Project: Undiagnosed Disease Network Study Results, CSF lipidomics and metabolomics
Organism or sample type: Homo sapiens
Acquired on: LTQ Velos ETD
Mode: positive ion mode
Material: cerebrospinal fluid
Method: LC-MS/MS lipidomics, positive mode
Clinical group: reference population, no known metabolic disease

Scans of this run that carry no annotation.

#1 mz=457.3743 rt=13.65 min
456.6562 123
457.4494 999

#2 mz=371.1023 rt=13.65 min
149.0457 54
266.9999 490
268.9799 38
281.0526 75
285.0108 999
299.0622 63
339.0413 38
355.0710 809

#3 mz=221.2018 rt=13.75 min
107.1292 44
111.1005 54
119.1609 60
121.1584 58
123.0811 69
125.0697 74
133.0363 52
135.1331 43
136.0775 38
149.0652 50
161.1205 122
163.0944 157
165.1488 204
177.1948 163
179.1528 161
193.2457 65
203.1317 999
204.1703 188

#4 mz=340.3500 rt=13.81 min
185.2386 21
214.1664 20
255.3076 30
284.2649 40
304.3671 170
305.3423 469
322.3540 326
323.3574 999

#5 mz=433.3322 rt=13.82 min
85.1159 583
99.1127 244
127.1137 924
141.1072 999
149.0476 88
167.0684 38
273.2507 46
275.0857 952
289.1273 869
293.1712 548
303.3090 29
307.1956 366
320.9543 80
322.9374 49
345.2283 29
373.2425 67
375.2420 52
391.3111 39
397.3152 29
401.6725 57
415.2900 224
416.2754 199

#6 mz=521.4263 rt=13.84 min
159.0862 69
164.1015 999
180.0965 72
191.1126 395
192.0966 202
193.1281 28
223.1394 23
457.3747 180
489.4001 33

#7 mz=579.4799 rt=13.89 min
429.1555 22
449.2859 34
465.2411 21
479.5102 20
489.4624 42
491.3529 21
493.9675 24
495.1736 48
505.3896 31
519.2217 118
520.3495 56
521.4120 999
535.0961 31
543.4563 33
547.4371 103
560.8042 35
561.5888 126
562.4175 76
571.1323 148

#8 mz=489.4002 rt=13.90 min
159.0862 76
163.0953 53
164.1015 999
191.1125 413
192.0965 182
193.1282 21
223.1392 22
457.3744 59

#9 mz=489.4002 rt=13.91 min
149.0455 36
164.1248 739
191.1302 172
223.2129 24
377.2639 29
401.2694 21
429.4181 58
431.2696 30
456.4583 29
457.4094 999
471.2196 65
472.3644 47

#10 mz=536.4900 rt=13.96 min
133.0864 944
151.0971 116
177.1128 215
195.1234 113
239.1499 999
379.3068 49

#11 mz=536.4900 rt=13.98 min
133.0496 42
239.1468 380
273.3231 36
379.3166 999
519.4291 416

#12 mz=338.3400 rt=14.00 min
135.1388 22
149.1527 33
170.1770 23
184.1615 21
191.2012 26
198.2549 33
212.2100 37
226.2403 42
240.2574 53
254.2913 58
268.3076 52
282.3005 31
303.3591 417
320.3145 41
321.3722 999

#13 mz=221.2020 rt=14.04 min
111.0432 54
113.0755 76
121.0737 50
159.0852 45
161.0680 241
162.0512 56
163.1646 133
164.1919 59
165.1262 91
175.1741 197
179.2011 128
180.1642 74
193.1988 229
203.1027 999

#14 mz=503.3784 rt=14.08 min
104.9761 159
111.0878 123
122.9675 49
139.0680 30
141.0665 21
167.2057 40
185.2290 27
245.1217 522
263.1272 235
273.1659 387
291.1764 299
317.1992 752
345.1916 808
443.0899 29
445.2456 28
484.3366 30
485.3733 999
486.3524 76

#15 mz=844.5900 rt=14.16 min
408.4197 850
414.2310 225
452.2518 518
494.2515 209
528.2981 223
542.3248 205
582.1673 346
625.1125 226
626.6035 999
644.4202 436
645.0245 216
661.5563 286
694.7715 375
767.6601 402
770.5959 229
776.2231 336
784.8290 514
786.1902 434
788.5074 491
800.3161 321
812.6788 198
826.6012 490

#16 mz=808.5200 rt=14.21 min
152.0073 99
153.0114 8
219.1752 52
220.1786 32
221.1821 5
241.1573 48
242.1608 31
243.1638 5
370.1753 177
371.1785 171
372.1812 50
588.3438 42
589.3462 137
590.3490 91
808.5170 999

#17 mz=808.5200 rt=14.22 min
241.1588 44
242.1733 43
370.1727 373
371.1706 306
372.1543 99
588.4072 368
589.3853 999
590.3519 552

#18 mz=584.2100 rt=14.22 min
237.0804 999
238.0810 310
239.0770 537
311.0994 45
313.0966 66

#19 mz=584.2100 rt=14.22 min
237.0747 203
238.0686 91
239.0798 111
313.0990 20
371.0721 23
372.1419 25
373.0923 44
533.4084 49
534.3513 361
535.1398 999

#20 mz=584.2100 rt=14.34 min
237.0802 999
238.0809 323
239.0769 527
311.0990 44
312.1005 31
313.0966 58

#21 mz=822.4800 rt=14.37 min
184.1431 45
257.1684 84
370.2200 129
386.1462 184
491.3373 40
548.5507 43
588.3845 147
604.3373 969
623.6069 111
737.3680 159
762.2614 105
763.7788 116
766.5810 999
776.6888 44
784.6230 68
786.4283 39
794.7133 262
797.0786 43
804.3243 138
804.9572 48
805.7988 163
813.6876 76

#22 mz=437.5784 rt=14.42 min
101.0768 999
104.0823 71
221.2109 68
234.9989 77
251.1817 65
267.1533 66
293.1818 57
303.1889 75
307.2285 53
323.0971 67
325.1371 55
348.6972 69
349.3949 150
353.0939 61
377.2393 386
378.3783 66
379.2621 192
391.3354 70
392.4683 79
393.1407 78
401.3819 101
419.3099 930

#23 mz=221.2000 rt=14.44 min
97.1029 36
109.1356 75
122.1033 31
123.1067 51
124.1612 53
125.0756 49
133.0866 56
147.1317 45
161.0836 183
162.1141 41
163.2080 72
165.1288 99
173.1415 45
175.0564 231
177.1633 65
179.0854 109
193.1589 194
203.1130 999
204.2307 166

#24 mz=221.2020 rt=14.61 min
125.1529 48
133.1118 28
135.1438 26
136.1381 33
147.0634 26
150.1674 30
161.1237 146
163.1196 60
165.1211 99
175.1262 184
177.1644 65
178.1456 81
185.2004 33
193.1670 113
203.0971 999
204.2088 93

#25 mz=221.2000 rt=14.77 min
109.1226 44
113.0047 67
125.1574 63
137.1381 36
150.1254 55
161.0831 167
162.1864 58
163.1554 237
165.0816 110
175.2128 219
177.1888 113
179.2138 81
189.1071 49
203.1374 999
204.2374 140

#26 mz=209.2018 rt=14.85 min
95.1129 15
125.0938 16
139.0579 87
145.0287 11
149.1494 212
152.1688 134
153.1303 42
163.2134 44
165.0909 26
167.0836 232
173.1865 23
191.1302 454
209.2048 999

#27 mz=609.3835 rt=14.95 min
339.2465 145
361.1988 134
363.2171 236
405.3768 130
419.2590 999
421.4147 127
433.4672 148
454.6845 127
469.0368 169
475.3179 968
479.0077 170
515.2940 147
521.3155 135
523.8845 150
535.4053 219
548.7189 158
549.3293 683
551.1704 452
553.2800 324
590.6448 300
591.5696 799
592.4341 515

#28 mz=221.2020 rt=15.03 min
151.0703 42
159.1543 47
162.1559 43
163.1581 183
165.0573 128
175.2023 245
177.1666 94
178.1735 53
179.2246 132
180.1482 38
193.2500 99
203.1782 999

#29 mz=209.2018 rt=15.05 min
83.0227 23
113.0720 61
123.0684 26
124.1643 62
149.1355 487
152.1648 359
163.1740 74
166.1714 62
167.1716 302
173.1966 29
181.1179 69
182.2285 552
191.1430 999
192.2441 149

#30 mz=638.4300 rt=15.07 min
283.2738 69
489.3007 110
519.4591 50
524.3172 56
548.5111 123
553.2817 174
554.1666 114
557.2475 57
576.6375 55
578.6057 192
579.3235 88
580.4133 202
581.3617 191
582.2901 999
594.5688 89
603.3942 92
604.5952 70
606.6489 85
620.6053 239
621.6161 196
629.4321 404
630.1622 322

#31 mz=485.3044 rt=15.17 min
104.9115 297
108.9090 264
118.9444 275
160.8358 342
181.0848 999
183.0623 547
207.1016 335
223.0939 423
237.1095 606
251.1285 376
256.2632 934
397.1854 457
408.0241 367

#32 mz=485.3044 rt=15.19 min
269.1386 107
283.2196 135
295.1466 127
327.1566 106
339.2440 108
353.2411 184
355.1972 312
359.2075 188
397.3511 237
400.9465 113
403.1084 111
411.2529 143
425.1581 500
426.2338 115
427.1561 342
439.1982 110
440.7840 115
447.8206 111
449.3033 262
453.4516 110
467.1246 999
468.4101 376

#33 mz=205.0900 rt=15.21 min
81.0861 29
95.1059 31
119.0760 67
121.1420 224
144.1013 21
145.1694 164
147.0894 45
149.0643 999
161.0564 214
163.1978 372
164.0253 265
177.2147 303
187.1737 611
188.0938 143
190.2372 53
199.9520 25

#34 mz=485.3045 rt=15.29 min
123.0423 990
136.0622 350
136.0738 741
179.1055 463
181.0850 969
195.0986 740
205.0017 362
209.0795 530
223.0949 532
239.1264 373
256.2652 506
265.1080 346
267.1202 567
295.1451 437
311.1828 463
325.1622 559
329.1718 454
353.1923 999
361.1608 340
397.2258 531
425.1810 423
425.2602 367

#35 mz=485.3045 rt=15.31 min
181.1115 121
256.2755 115
293.1093 125
295.2233 188
296.9035 158
325.3181 141
339.2407 138
353.2527 162
355.2745 363
359.3527 138
397.3203 273
411.2894 292
424.2075 125
425.1985 625
426.4964 182
427.3926 347
449.2701 129
453.4230 175
466.5722 188
467.3167 999
468.4769 152
477.0204 220

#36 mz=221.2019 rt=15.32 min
119.0767 5
121.1220 6
135.0338 5
136.1110 8
151.0592 12
161.0743 37
163.0934 17
165.1916 23
175.1269 34
177.1611 14
179.1755 22
185.2198 7
193.0988 26
203.2130 140
204.2168 17
221.2001 999

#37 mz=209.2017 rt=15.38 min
113.0443 81
121.1164 39
124.1520 63
135.0449 20
137.0945 25
139.1119 219
145.1351 26
149.1223 481
163.2143 69
166.1412 41
167.0824 341
173.1787 24
181.0945 71
182.1784 442
191.0751 999
192.1942 137

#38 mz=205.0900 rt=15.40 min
121.1334 58
123.0149 65
145.1143 86
148.1594 39
149.1165 999
161.1188 99
163.1826 206
164.0273 40
175.1693 22
177.1645 305
187.2024 375
202.0239 20

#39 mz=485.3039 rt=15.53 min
123.1274 172
181.2316 110
297.2868 118
311.2452 157
327.0265 122
341.1286 129
353.3199 158
355.1971 188
359.3462 182
397.3145 280
400.0641 119
403.1167 126
411.2605 170
425.0921 693
426.2295 122
427.2148 362
441.0812 205
455.0410 145
466.3625 151
467.4421 999
468.3870 371
476.5653 135

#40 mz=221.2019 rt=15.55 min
111.1133 60
125.0824 77
133.0629 43
147.1288 54
161.1600 169
162.2041 59
163.1788 261
165.1697 151
175.1927 286
177.1941 77
179.1752 113
193.1650 182
203.1988 999
204.1412 258

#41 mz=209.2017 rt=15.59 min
123.1339 19
124.1410 89
125.0264 14
133.1230 10
138.0897 13
139.1552 119
149.1405 209
151.1606 66
153.1932 47
167.0888 140
173.0387 18
177.1498 18
181.1625 18
182.2045 197
191.1678 412
209.2003 999

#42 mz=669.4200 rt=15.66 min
369.3376 115
439.1165 119
469.4376 178
537.5541 128
539.0413 347
539.8057 131
548.2297 123
571.5496 231
584.0827 149
595.3558 116
609.5411 396
611.4901 999
612.3879 194
613.3898 562
625.2365 312
637.4714 210
639.2461 115
642.1230 149
650.8849 445
651.8615 392
652.5790 127
660.7339 185

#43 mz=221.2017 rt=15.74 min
95.0864 42
111.1416 53
113.1060 63
123.0966 73
125.1498 44
133.1088 83
135.1358 49
147.1317 78
151.0225 36
159.2063 40
161.1843 190
162.1722 121
163.1751 176
177.1574 81
179.1342 125
193.2400 148
203.1569 999
204.1763 146

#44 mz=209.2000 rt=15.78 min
113.1342 20
121.1474 47
123.1293 48
124.1558 84
133.0705 23
137.1219 35
139.1456 235
148.9976 472
151.1333 112
153.1453 172
163.1928 55
164.9462 28
167.0683 329
181.1629 55
182.1775 473
191.0994 999
192.1978 106

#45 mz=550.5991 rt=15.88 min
217.1044 50
218.0695 200
231.2009 20
249.1933 52
250.0927 999
251.0706 35
532.5706 22
550.6019 462

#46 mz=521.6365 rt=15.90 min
109.1017 26
127.0005 23
141.0722 53
185.1032 202
461.3290 21
503.2303 80
504.5477 999

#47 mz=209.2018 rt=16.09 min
100.1147 128
113.0916 55
121.1048 45
123.1543 36
124.1267 85
135.0932 74
138.0445 36
139.1677 180
147.0418 27
149.1076 601
151.1543 80
152.1458 399
153.0955 168
163.1845 104
165.1798 34
166.9472 557
167.9427 28
173.2257 42
177.0810 34
182.2090 613
191.0847 999
192.2277 265

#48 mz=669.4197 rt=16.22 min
359.2103 27
367.1089 42
383.2352 32
407.2420 34
409.2698 30
425.3253 46
469.2886 29
481.1385 41
539.4439 36
571.5789 38
579.8298 29
581.5571 28
584.5319 32
609.4075 65
611.4216 999
613.2376 132
634.5920 34
636.6149 37
637.4512 31
651.3427 74
652.4127 49
660.6835 30

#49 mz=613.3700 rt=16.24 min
444.1823 71
445.1847 86
499.2416 55
500.2446 473
501.2480 999
556.3087 53
557.3103 284
613.3718 26

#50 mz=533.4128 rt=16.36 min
97.1206 32
111.1148 150
112.1338 56
123.0074 25
125.1232 49
167.1894 69
168.1701 36
185.2207 52
273.2258 342
274.2088 413
275.1893 208
291.1779 264
292.1924 283
293.2051 174
345.2715 595
346.2590 999
347.2265 611
513.6008 67
514.4528 962
515.4142 569

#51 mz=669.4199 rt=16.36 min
264.2585 82
349.1755 60
365.0846 70
367.1278 80
369.0936 95
387.4157 67
407.4207 61
411.4041 87
418.4221 79
429.1718 127
441.2737 58
453.2264 65
477.5448 56
481.4967 49
529.4156 48
574.0369 99
585.0375 109
587.0309 90
609.1399 102
611.4183 999
613.3488 241
651.3949 306

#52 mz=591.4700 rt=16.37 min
296.2325 56
318.8976 78
385.1689 98
386.2178 58
401.3996 68
459.3664 56
473.4265 68
487.3148 144
497.3860 54
503.6928 67
513.4874 64
517.1943 77
519.4871 69
531.2428 70
532.4356 187
533.3716 245
547.3302 63
553.4020 59
572.2601 59
573.4362 999
574.3856 809
589.9170 136

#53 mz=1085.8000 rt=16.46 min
282.8911 427
555.2698 846
693.5074 483
721.7885 331
741.2489 420
763.6165 353
801.3046 422
837.5106 530
841.8438 605
845.4174 547
881.5956 329
987.6085 349
991.5932 412
1000.4524 535
1027.2356 422
1040.0659 364
1049.7932 481
1053.7894 487
1055.4447 586
1063.6644 999
1064.3759 362
1068.5060 679

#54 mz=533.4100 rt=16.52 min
97.0908 37
111.1202 140
112.0800 41
125.1082 62
167.1697 62
186.2023 25
273.2091 212
274.2110 259
275.2224 364
291.2159 140
292.2212 224
293.1875 284
345.2705 373
346.2674 763
347.2386 999
513.8206 68
514.5474 373
515.4550 895
533.4176 36

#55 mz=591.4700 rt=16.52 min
255.2366 36
271.1086 30
327.2589 37
347.1538 28
363.3734 32
367.2320 31
401.2985 34
403.3524 27
441.2358 51
486.3771 35
497.3664 39
507.2516 31
515.1185 32
529.2397 35
531.2256 145
532.4415 204
533.4026 422
537.6467 38
555.4670 54
572.4681 55
573.5547 999
574.4356 375

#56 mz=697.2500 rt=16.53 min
329.1419 157
395.1375 136
401.2447 879
407.2589 235
457.1717 143
481.4214 172
495.3998 164
551.3261 150
567.3498 223
599.3406 178
609.4445 389
612.2259 193
613.2281 156
624.3176 148
636.8129 252
637.4794 791
638.6522 837
639.4887 285
651.4738 154
652.9182 389
679.3310 999
680.3494 232

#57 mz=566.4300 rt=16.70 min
97.1017 41
102.9848 159
104.9806 147
111.1171 51
120.9956 999
121.9993 207
122.9915 979
129.9334 25
193.0174 130
194.0204 62
195.0120 162
195.0254 28
427.7682 36
443.7475 28
465.7283 26
478.0410 27
543.7399 27

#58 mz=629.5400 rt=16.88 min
203.1725 50
204.2454 31
269.2504 61
270.2491 62
271.2811 41
341.3636 541
342.3544 999
343.3368 709
344.3414 39
397.3476 21
402.3945 24
499.4168 21
555.4668 22
569.2715 37
611.5048 59
612.5126 44

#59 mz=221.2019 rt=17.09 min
111.1248 48
123.0632 51
125.0805 58
147.1578 57
151.1038 74
161.1308 227
165.2108 129
175.1745 237
177.1842 86
179.1750 161
193.1902 169
203.0927 999
204.1599 272

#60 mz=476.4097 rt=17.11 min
113.1527 20
192.1354 37
289.1735 29
290.1888 29
303.1920 25
318.1659 28
325.3314 38
385.3324 25
416.3505 75
417.2808 27
426.3799 37
441.3709 46
444.4089 999
445.2638 39
458.4687 208
459.2773 187

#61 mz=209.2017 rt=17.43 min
109.1198 24
121.0645 29
124.1491 131
125.1362 25
135.1308 63
149.0921 487
151.1208 87
153.1339 144
163.1157 77
165.1843 45
167.1592 315
173.1256 59
181.1735 45
191.0464 999
206.2430 30

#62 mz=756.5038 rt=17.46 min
184.0644 255
573.5325 30
574.6572 38
575.5928 142
576.5616 53
592.6323 20
593.6075 69
697.4899 999
698.4802 35

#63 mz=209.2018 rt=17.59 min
111.1278 34
113.0995 45
121.0976 47
133.1106 23
135.1608 55
139.1542 254
149.0425 492
151.1992 96
153.0719 132
166.1470 70
167.0613 564
173.1138 49
177.1503 41
181.1009 50
191.1151 999
192.2319 209
